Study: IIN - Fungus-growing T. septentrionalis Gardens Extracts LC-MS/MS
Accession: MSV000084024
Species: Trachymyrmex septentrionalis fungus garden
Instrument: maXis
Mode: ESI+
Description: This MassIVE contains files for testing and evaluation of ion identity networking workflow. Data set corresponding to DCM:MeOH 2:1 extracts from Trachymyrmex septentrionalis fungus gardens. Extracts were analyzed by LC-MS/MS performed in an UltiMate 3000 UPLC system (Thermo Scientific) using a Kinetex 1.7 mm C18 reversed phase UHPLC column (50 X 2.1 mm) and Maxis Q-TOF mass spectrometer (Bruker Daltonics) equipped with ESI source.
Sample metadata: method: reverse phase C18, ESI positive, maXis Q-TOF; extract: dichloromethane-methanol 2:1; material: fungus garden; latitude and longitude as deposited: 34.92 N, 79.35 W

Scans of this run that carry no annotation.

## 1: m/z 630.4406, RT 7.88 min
628.4678	24
628.3972	31
628.3358	27
627.3925	28
627.2920	22
564.3687	22
563.3870	48
505.3312	44
448.3055	28
447.2983	100
389.2521	65
387.2345	19
331.2082	22
313.1852	29
234.1891	20
233.1779	26
219.1014	23
186.1245	34
179.1494	20
176.1401	20
176.0668	20
175.1318	42
172.1348	20
157.0578	20
149.1352	24
133.0604	29
118.0825	31
117.0727	43

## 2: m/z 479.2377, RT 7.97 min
479.2400	48
402.2275	4
388.2161	7
349.1896	4
348.1888	4
257.1464	5
249.1226	5
248.1137	18
247.1114	100
247.0529	5
245.1217	5
243.0891	5
232.1090	7
231.1238	8
231.0792	3
229.1124	3
219.1159	5
218.1007	9
197.1361	3
191.0904	8
179.0936	4
159.0863	3
135.1111	5
132.0593	4
119.0871	4
119.0587	4
117.0685	12
115.0528	4

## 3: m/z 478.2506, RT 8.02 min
478.2512	100
475.3638	2
438.3365	2
388.2125	1
363.1744	2
362.1935	4
348.1800	2
332.2573	1
308.3022	2
298.3217	2
283.2030	1
248.1126	2
247.1122	5
246.1273	9
245.1203	4
244.1114	23
233.0991	2
232.1122	1
231.1161	2
230.0986	5
228.0966	4
219.1087	1
211.0218	2
185.9542	1
180.0799	1
141.0690	2
119.0822	3
117.0683	20

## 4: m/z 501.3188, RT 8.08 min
501.3189	100
499.3089	3
499.2685	3
498.3098	5
418.3326	2
353.3566	2
300.1833	3
297.2044	3
291.0222	2
264.0934	3
259.2220	3
253.1859	2
248.1237	2
225.1492	2
208.1191	3
205.1934	3
198.0916	3
189.1542	2
187.0258	3
182.1025	3
176.0591	3
145.0985	2
135.0724	3
133.0631	2
131.0900	4
119.0757	2
107.0483	3
105.0278	3

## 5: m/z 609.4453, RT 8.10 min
547.3853	20
411.3623	87
394.3470	28
393.3500	100
303.2899	20
247.1152	25
244.1100	35
243.1770	34
241.1388	24
231.0780	30
229.1580	34
219.1792	30
219.0822	20
213.1189	23
199.1490	26
188.1613	20
177.1250	34
162.1337	23
159.1139	30
145.0650	22
143.0872	29
139.1111	21
131.0423	29
123.1106	30
118.0772	36
117.0717	35
109.1049	33
107.0933	34

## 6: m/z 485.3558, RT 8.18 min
483.2819	35
482.2572	27
469.3620	27
467.3417	100
444.2966	22
394.4315	22
390.1342	35
385.2296	21
319.1615	24
314.2916	24
313.2591	34
272.1024	23
231.0913	23
229.1555	24
225.1791	23
213.1530	22
201.1622	25
201.1279	31
197.0837	29
170.9872	27
169.0341	25
163.0895	23
159.0428	27
157.0966	28
131.0860	29
125.1342	24
120.0867	33
95.0843	42

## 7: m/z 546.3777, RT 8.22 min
546.3801	100
544.4294	7
544.3606	17
543.4196	15
543.3710	7
513.2195	9
490.3526	7
489.3092	11
437.2222	7
437.2010	6
434.2461	15
412.3687	6
370.3712	6
336.2094	6
313.2765	6
311.2307	6
269.2296	6
259.2042	7
247.1640	6
236.1828	6
190.0558	6
185.1365	7
185.0621	6
183.0640	12
167.0707	12
155.0477	8
137.0784	6
127.0718	9

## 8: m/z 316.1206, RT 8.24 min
300.0932	10
299.2723	10
263.0521	12
262.0596	51
261.0607	28
260.1097	9
260.0561	100
255.0812	12
239.1083	11
234.0479	11
230.0579	9
222.1155	9
214.0317	9
164.1038	13
163.1141	14
160.0699	11
159.1086	10
158.0958	10
155.0219	11
154.0182	23
146.1076	10
141.0221	24
135.0850	11
131.0693	13
119.0851	12
107.0187	12
105.0453	11
99.0122	9

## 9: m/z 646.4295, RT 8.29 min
646.4252	100
644.4288	3
644.3493	2
590.3983	3
587.3953	10
586.4058	15
535.3165	4
534.3083	14
474.2832	13
422.1738	3
391.2112	3
362.1548	10
347.2208	2
338.3366	3
302.1475	2
280.1563	12
263.1477	2
262.1449	11
241.1004	3
235.1512	3
234.1476	26
216.1008	10
213.1102	2
208.1404	3
207.1376	10
148.0897	3
119.0903	3
117.0671	4

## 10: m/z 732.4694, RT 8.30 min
732.4632	100
730.4822	5
673.4611	5
672.4557	15
613.4182	7
590.5134	6
590.4816	7
589.4821	24
575.4978	5
574.4897	19
573.4886	40
560.3148	13
391.2225	5
324.1785	6
317.2463	7
313.2819	5
307.1725	6
306.1717	21
277.2151	12
261.2133	5
260.1648	16
243.2126	7
227.1394	7
184.0735	18
179.1398	19
154.1271	5
135.1160	5
95.0863	5

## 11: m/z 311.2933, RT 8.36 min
309.3138	55
309.2270	100
268.2619	32
244.1119	42
229.2363	39
219.2176	75
212.2011	55
187.8878	75
184.1675	63
171.9088	31
142.1159	58
140.1204	71
131.0799	53
130.1208	89
119.0855	61
117.0665	66
109.0586	23
107.0941	78
98.9811	67

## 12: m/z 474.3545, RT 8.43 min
474.3548	100
472.1813	4
443.3971	3
442.4565	3
394.2448	2
363.2272	6
362.2899	3
362.2283	42
361.1764	3
360.1714	3
360.1135	3
354.2798	2
319.2453	2
289.1910	2
280.2266	2
279.2096	2
250.1041	3
185.1401	2
171.1202	2
171.0626	2
167.1099	2
162.0913	2
153.0422	2
151.1102	2
149.0865	3
145.0949	2
135.0835	3
121.1045	2

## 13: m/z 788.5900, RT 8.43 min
786.5856	6
786.4155	2
608.5180	2
573.4862	4
474.3531	4
316.1884	2
315.1927	6
300.2888	4
291.2249	3
287.1546	3
274.2498	2
262.2517	2
257.2284	2
228.1222	18
211.1151	7
210.1109	53
187.1100	3
186.0717	3
185.0750	13
184.0724	100
182.1204	8
164.1084	2
155.1053	3
150.0881	3
138.0924	4
136.1129	4
131.0437	2
126.0960	2

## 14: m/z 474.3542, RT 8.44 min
474.3550	100
414.2963	3
401.4116	2
397.3438	2
380.3377	2
365.1929	2
363.2319	7
362.2302	40
362.1466	2
336.1523	2
293.2071	3
251.1049	2
251.0467	2
250.1069	8
237.1121	2
232.0917	2
215.0704	3
213.1285	2
202.1626	3
201.1247	2
196.1653	2
167.9993	2
165.0962	3
151.1771	2
151.0748	2
127.0612	2
123.0727	2
110.1033	2

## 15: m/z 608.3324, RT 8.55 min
608.3300	100
606.4367	15
495.3092	3
494.3053	5
434.2862	10
382.1886	5
364.1717	5
360.1736	2
337.1836	4
336.1774	7
322.1638	11
304.1504	4
295.2078	6
277.1624	9
276.1587	31
259.1448	3
258.1480	15
245.1183	4
244.1119	13
235.1315	5
231.1115	4
217.1198	15
216.1470	2
189.1246	7
163.1461	3
133.1009	3
131.0842	8
117.0677	10

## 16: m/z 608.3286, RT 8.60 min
608.3265	100
606.4307	17
494.3164	3
448.3068	3
435.2957	8
434.2902	14
382.1805	3
367.2293	3
364.1937	6
364.1698	8
361.1668	4
337.1804	5
336.1758	15
323.1673	8
322.1638	18
304.1541	7
277.1602	8
276.1571	43
259.1478	4
258.1478	20
245.1243	4
244.1064	9
235.1330	9
234.1528	3
217.1200	14
190.1172	4
133.0984	4
117.0692	13

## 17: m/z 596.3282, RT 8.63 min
596.3271	100
594.5118	2
594.4577	1
594.4173	1
594.3136	79
594.2009	2
478.2504	2
424.3348	1
388.2085	1
365.1877	4
364.2080	1
364.1720	1
363.1763	2
361.1792	2
360.1880	2
312.2118	1
247.1137	2
246.1245	3
245.1120	3
244.1092	7
234.0980	1
233.1188	4
228.0823	2
219.1156	2
182.1066	1
182.0780	2
119.0872	3
117.0704	14

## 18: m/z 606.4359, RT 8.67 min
606.4326	25
546.4294	9
494.3238	4
435.2932	7
434.2957	27
416.2887	4
388.2852	5
323.1675	11
322.1655	100
304.1519	11
280.1512	4
277.1548	5
276.1581	41
263.1290	5
258.1461	6
245.1194	9
244.1041	5
218.1269	3
217.1236	4
192.0620	5
190.1259	5
175.1109	6
157.1037	4
148.0503	6
147.0445	37
131.0856	3
119.0437	4
117.0678	11

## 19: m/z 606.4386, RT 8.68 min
606.4352	13
547.4199	3
546.4145	12
435.2915	7
434.2866	35
416.2822	5
388.2796	7
323.1664	18
322.1638	100
313.2782	3
305.1624	8
304.1519	21
277.1544	5
276.1575	37
262.1506	6
259.1491	4
258.1491	7
250.1803	4
246.1218	3
245.1247	4
244.1187	5
235.1287	4
217.1226	12
207.1336	3
175.1199	4
165.0590	3
147.0440	50
117.0714	6

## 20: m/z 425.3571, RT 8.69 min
425.3560	100
423.4653	14
423.3906	12
423.1351	13
409.3424	19
391.1929	15
303.2675	14
302.0427	18
269.1967	14
267.2010	18
258.2003	17
230.1545	14
229.1201	15
223.1252	12
222.1260	15
220.1147	13
219.2049	16
215.1544	14
195.1113	14
187.0493	15
185.1248	14
175.1487	16
175.1083	19
175.0767	12
149.1011	37
135.0769	13
123.1194	30
107.0921	18

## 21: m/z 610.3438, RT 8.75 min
610.3418	100
608.4186	3
608.3324	91
607.4312	3
379.2042	5
378.1773	3
377.1836	5
364.1698	3
363.1801	8
362.1826	3
361.1606	3
360.1780	5
323.1621	5
261.1252	3
249.1078	3
246.1284	3
245.1093	6
244.1100	7
233.1251	3
155.0796	3
143.0643	3
133.0966	7
132.0540	3
131.0838	10
119.0840	7
118.0677	3
117.0676	17
115.0534	3

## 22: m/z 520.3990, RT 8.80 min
520.3912	36
503.3127	3
490.2766	4
409.2693	7
408.2624	9
393.1629	3
319.2663	3
297.1469	5
296.1462	27
279.1437	5
278.1366	13
251.1425	14
250.1425	100
237.1060	3
232.1329	14
209.1150	10
208.1297	10
191.1044	28
190.1248	11
166.0144	3
163.1168	4
162.0341	3
149.0940	19
145.1013	3
131.0808	6
127.0428	3
121.1020	3
109.0654	4

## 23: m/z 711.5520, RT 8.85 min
709.4812	52
708.4976	22
708.4064	20
692.5866	17
505.3739	17
469.3706	17
368.2256	24
368.2091	25
350.1771	23
345.1562	18
336.1405	23
319.1389	17
308.1490	100
294.1347	22
290.1245	17
273.1364	19
262.1458	38
233.1135	17
215.0758	20
203.0968	24
201.0119	16
191.1127	19
188.1116	22
184.0770	20
183.0609	19
121.0983	17
117.0708	90
115.0514	16

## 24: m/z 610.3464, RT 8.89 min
610.3457	100
608.6172	3
608.4276	12
608.3311	33
607.4215	11
518.2872	4
492.2380	3
476.2302	3
380.2532	3
379.2051	5
360.1689	5
289.2465	5
277.2111	4
245.1230	4
244.1113	9
239.0572	4
238.0655	11
223.0613	5
221.0492	4
210.0726	8
192.0584	3
179.0380	5
149.0588	6
133.0984	11
131.0852	7
119.0758	3
117.0684	13
101.0576	4

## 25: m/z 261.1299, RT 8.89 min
261.1284	100
246.1331	5
203.0471	8
192.1274	9
162.0738	15
109.0060	9

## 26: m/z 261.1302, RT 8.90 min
261.1314	100
259.1217	11
167.0746	4
157.0974	8
120.0814	5
113.9774	14
109.1034	14

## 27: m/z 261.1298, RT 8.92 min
261.1296	100
259.1136	23
245.1784	10
241.1075	13
240.8790	8
185.1024	13
184.1009	13
134.1285	14
123.0750	14

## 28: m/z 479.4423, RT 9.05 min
479.4410	100
460.3255	11
434.3197	11
419.2407	10
368.1087	10
325.2088	21
310.2381	11
297.2242	11
291.1696	11
252.1066	23
244.1751	10
242.2072	11
217.1861	13
213.0898	9
211.1145	10
199.0735	9
188.1581	13
188.1051	11
182.0101	18
181.0823	14
178.0896	21
177.0906	12
167.0825	9
159.1288	9
135.1179	12
97.0596	15
96.0957	12
95.0778	15

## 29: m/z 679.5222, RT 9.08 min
679.5134	23
677.5059	6
677.4531	14
677.3910	9
596.4619	6
595.4765	11
493.3865	5
483.3496	7
466.3234	6
465.3272	45
423.3780	5
395.2428	5
391.2584	19
385.2270	5
383.2215	4
364.2694	6
353.1994	6
345.1716	5
336.2042	15
335.1929	100
315.2169	5
308.2015	4
279.1297	11
233.1337	5
169.1167	5
147.1171	4
145.0571	5
117.0650	7

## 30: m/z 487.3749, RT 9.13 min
487.3705	100
472.4243	2
457.3482	2
456.3478	34
455.3456	88
455.2380	1
372.3813	1
364.1614	1
359.3610	2
343.0001	1
324.2364	2
322.2273	2
309.2668	2
279.1597	2
256.1104	2
245.1129	2
244.1045	6
241.1902	1
228.0590	2
215.1407	1
205.1375	2
189.1594	2
189.0975	2
181.0232	1
151.0732	1
143.0810	4
135.1029	2
117.0617	2

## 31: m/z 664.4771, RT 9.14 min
664.4817	100
662.5773	6
662.5039	8
661.4814	4
622.0433	5
554.3747	6
553.3602	17
552.3566	56
492.3273	8
446.3326	6
440.2248	18
436.2718	7
390.2547	5
380.2097	17
345.2011	5
336.2148	7
335.1956	4
334.1973	7
296.1540	5
279.1413	6
278.1390	6
260.1284	6
234.1451	10
217.1318	5
163.1142	4
158.0937	4
157.1028	5
147.1163	4

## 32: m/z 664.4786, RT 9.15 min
664.4815	100
662.5008	26
604.4531	8
553.3556	20
552.3571	47
550.3677	12
493.3370	9
492.3604	12
492.3264	8
440.2319	20
438.2512	9
436.2863	8
390.2645	8
380.2031	19
372.2440	10
340.1935	8
336.2088	8
324.1417	17
307.1409	7
306.1323	7
290.2160	12
288.1195	8
278.1403	27
260.1364	11
234.1462	14
229.1400	7
216.1330	9
177.0547	8

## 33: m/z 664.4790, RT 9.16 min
664.4888	100
662.5097	29
563.5096	14
554.3398	12
553.3641	20
552.3585	38
506.3434	10
495.2706	13
493.3218	14
492.3212	14
440.2328	32
394.2220	10
390.2537	11
380.2054	13
367.1739	10
334.2008	10
324.1440	17
306.1382	10
290.2165	10
278.1333	14
260.1248	28
234.1498	10
217.1419	12
203.1245	10
187.1092	10
178.0547	16
177.0572	17
111.1157	16

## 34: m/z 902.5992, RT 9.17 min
902.5969	100
900.6219	5
900.5618	13
899.5537	6
885.5645	6
843.5994	16
842.5741	8
801.5675	6
800.6169	6
626.5057	6
625.2584	8
608.2659	6
575.3961	6
554.3608	7
522.2432	5
407.1961	7
391.3044	5
388.1730	9
309.1296	8
278.2193	6
257.1544	5
169.0472	5
151.1149	6
147.1269	6
147.0822	6
145.1054	6
145.0815	5
133.1133	5

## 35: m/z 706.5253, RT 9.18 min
706.5238	100
704.9918	6
704.4224	8
645.4634	6
595.4014	22
594.4064	47
579.3623	7
563.5009	7
483.2787	8
482.2788	15
453.2308	6
446.2615	8
438.2854	9
436.2900	10
419.2628	6
397.3098	5
372.2608	8
370.1550	13
352.1434	6
326.1636	6
313.2749	8
309.1984	7
306.1363	20
288.1252	12
265.0906	5
246.1205	6
232.1320	6
177.0903	12

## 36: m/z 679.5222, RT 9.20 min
677.4641	19
676.4760	18
596.4910	29
595.4626	39
568.4071	13
567.4030	18
522.3935	14
521.3932	24
493.3954	16
483.3462	24
466.3404	27
465.3276	85
438.3401	23
437.3339	22
409.2770	25
399.3048	13
392.2596	25
391.2603	100
353.2020	30
336.1901	13
335.1987	43
325.2106	16
308.2089	13
297.1438	14
280.1292	14
257.2216	13
193.1216	32
177.0871	21

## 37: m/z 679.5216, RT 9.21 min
679.5255	26
677.4782	12
597.4644	11
595.4510	37
521.4015	16
484.3385	11
483.3369	11
467.3320	11
466.3251	23
465.3302	69
437.3408	12
421.2216	11
409.2726	22
393.3616	17
391.2566	100
380.3477	10
362.3425	10
354.2045	10
353.2026	16
335.1963	57
326.2135	10
325.2025	11
279.1314	43
251.1387	13
239.1385	10
233.1328	18
154.1216	9
145.0996	13

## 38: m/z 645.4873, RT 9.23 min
643.5241	11
643.4309	10
536.3514	7
519.3760	12
421.2934	10
412.3761	9
411.3634	18
406.2120	7
378.2279	22
377.3220	9
337.2315	33
325.2189	8
322.1655	11
310.2056	10
309.2058	17
304.1641	10
287.1521	11
286.1437	30
265.1748	28
245.1161	12
229.1580	7
226.1201	9
217.1465	8
217.1234	10
207.1199	8
193.1187	46
188.1101	9
177.0863	100

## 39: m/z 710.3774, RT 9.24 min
710.3826	100
708.5235	2
707.5249	9
706.5197	4
596.4096	2
595.4744	2
595.4127	2
595.3823	2
594.4011	2
491.5525	2
483.2755	2
482.2829	2
424.2654	9
421.2915	2
412.3683	2
396.2641	2
385.3239	2
341.3108	2
340.2332	2
312.1418	2
306.1387	2
269.2083	2
260.1950	2
247.1161	2
245.1167	2
237.2225	3
231.1136	2
205.1922	2

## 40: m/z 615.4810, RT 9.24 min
612.3536	8
498.3817	5
470.3578	14
469.3479	17
353.2537	5
337.2340	18
310.2108	4
309.2001	12
242.0257	6
241.0708	26
237.1488	4
235.1770	6
224.0647	6
223.0614	10
210.0705	4
199.1125	5
197.1354	5
197.0772	8
195.0643	21
194.1385	4
193.1195	30
178.0877	12
177.0885	100
169.0493	18
167.0674	6
152.1568	6
151.0812	4
149.0534	8

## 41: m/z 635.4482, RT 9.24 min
635.4432	100
633.5195	9
633.4299	44
632.5025	7
579.3793	6
578.4726	5
524.3720	7
523.3265	31
521.2987	15
488.3787	5
486.3782	5
439.2740	5
410.1819	6
409.1946	7
393.1846	6
347.2453	5
335.2473	5
287.2213	7
283.2649	7
282.2070	5
279.1287	5
254.2064	5
192.1829	5
177.1281	5
173.1242	5
136.0934	6
135.1115	5
115.0747	7

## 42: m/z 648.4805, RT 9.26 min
648.4850	27
520.4083	11
520.3745	22
519.3602	41
490.3515	16
462.2857	21
434.2894	38
406.2188	31
378.2231	76
350.1627	19
322.1629	45
304.1546	88
288.1490	12
287.1543	21
286.1418	100
276.1628	32
258.1483	22
245.1142	44
235.1348	12
226.1221	24
217.1153	13
201.1327	11
191.1227	19
190.1252	42
188.1055	21
178.0808	21
176.1017	17
149.0898	17

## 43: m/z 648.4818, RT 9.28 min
648.4855	50
520.3585	17
519.3591	43
491.3494	16
479.4503	17
462.3046	20
434.2993	31
379.2317	16
378.2264	31
364.3497	17
350.1494	44
329.2499	17
322.1594	21
307.1568	16
305.1554	24
304.1560	100
287.1440	31
286.1451	55
276.1567	23
263.1292	20
261.1823	16
245.1108	21
227.1061	16
226.1237	25
207.0986	26
190.1214	59
151.0748	19
96.0502	20

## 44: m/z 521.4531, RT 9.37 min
521.4553	100
519.8317	2
519.3773	8
518.2619	5
478.3687	5
459.3191	4
453.4014	3
443.3827	3
397.3576	4
386.8106	4
337.2876	5
337.2535	5
317.2827	2
297.2002	5
261.2607	5
244.0163	4
240.1343	6
237.0922	3
235.1463	4
223.0620	4
219.2113	4
213.8113	3
193.1250	6
179.1751	6
177.1332	5
167.9882	5
107.0956	8
99.0770	7

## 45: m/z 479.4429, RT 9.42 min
479.4419	100
477.2393	12
459.4287	28
451.3293	15
423.3278	13
371.7809	15
338.2987	21
333.3113	12
324.3179	15
313.2414	17
283.2689	12
242.1811	12
239.1101	13
189.1261	13
187.1079	29
175.1102	15
173.0933	29
166.9481	13
165.0872	14
157.0986	17
153.0641	14
138.1004	16
137.1385	17
128.0646	17
123.1185	35
109.0602	13
105.0710	25
100.0755	17

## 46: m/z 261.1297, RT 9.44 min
261.1294	100
259.2017	8
244.1678	7
235.1629	8
233.8995	11
215.1311	11
135.0842	6

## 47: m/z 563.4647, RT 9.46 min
563.4640	100
561.4915	7
561.3987	5
561.3235	19
561.2485	6
561.0391	5
560.4663	7
560.3367	7
546.6159	8
542.4313	5
518.3184	5
515.3084	5
508.4687	4
377.1917	10
337.2660	5
310.3088	9
295.1889	6
279.1489	7
277.1787	9
245.2230	7
211.0563	8
193.0438	5
189.1300	7
173.0809	6
168.0623	4
140.1061	4
137.1334	7
121.1001	7

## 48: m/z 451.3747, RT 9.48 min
451.3750	100
449.3701	13
449.2858	10
433.2329	8
408.3130	8
370.0666	5
366.3245	5
361.3497	8
359.3427	4
341.3493	8
259.1945	6
251.1179	8
229.0363	8
222.0648	5
216.1863	11
180.1434	3
175.1501	9
173.0944	7
140.1410	12
128.0745	10
107.0863	11
105.0657	9

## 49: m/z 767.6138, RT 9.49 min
765.5632	47
765.5243	34
469.3286	17
459.2639	20
399.2183	24
386.1894	18
369.3090	21
320.1729	17
309.1481	17
308.1483	100
291.1445	27
269.1001	27
264.1537	21
262.2676	17
262.1406	40
252.8835	17
251.0904	23
244.1354	42
227.1842	20
218.1522	25
216.1349	22
195.0038	72
194.1240	17
184.0713	19
177.0810	18
169.1033	19
134.0691	17
117.0563	18

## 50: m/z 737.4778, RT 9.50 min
737.4788	100
735.5743	5
735.5049	6
735.4602	5
576.4340	4
575.4242	5
558.5348	5
481.2751	4
464.3038	3
448.4103	4
322.2401	4
309.1967	4
308.1517	9
300.2458	4
288.1239	5
263.1571	5
262.1349	6
251.1345	7
247.1114	4
225.1033	4
217.1407	3
207.0830	3
184.0763	3
179.1065	4
151.1419	4
143.0830	3
118.0613	4
106.0769	4

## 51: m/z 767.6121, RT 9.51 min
767.6174	20
764.5383	16
643.4426	22
575.5001	16
512.3620	30
470.3755	17
438.2756	26
354.9771	17
340.2154	18
337.2226	23
309.1537	37
308.1514	100
306.1384	40
293.1274	19
290.1396	55
280.1535	43
277.2207	17
260.2467	20
252.1329	17
209.1529	17
194.9990	37
173.1200	24
164.0108	21
158.1150	18
151.1474	18
150.0506	17
125.0571	16
119.0915	19
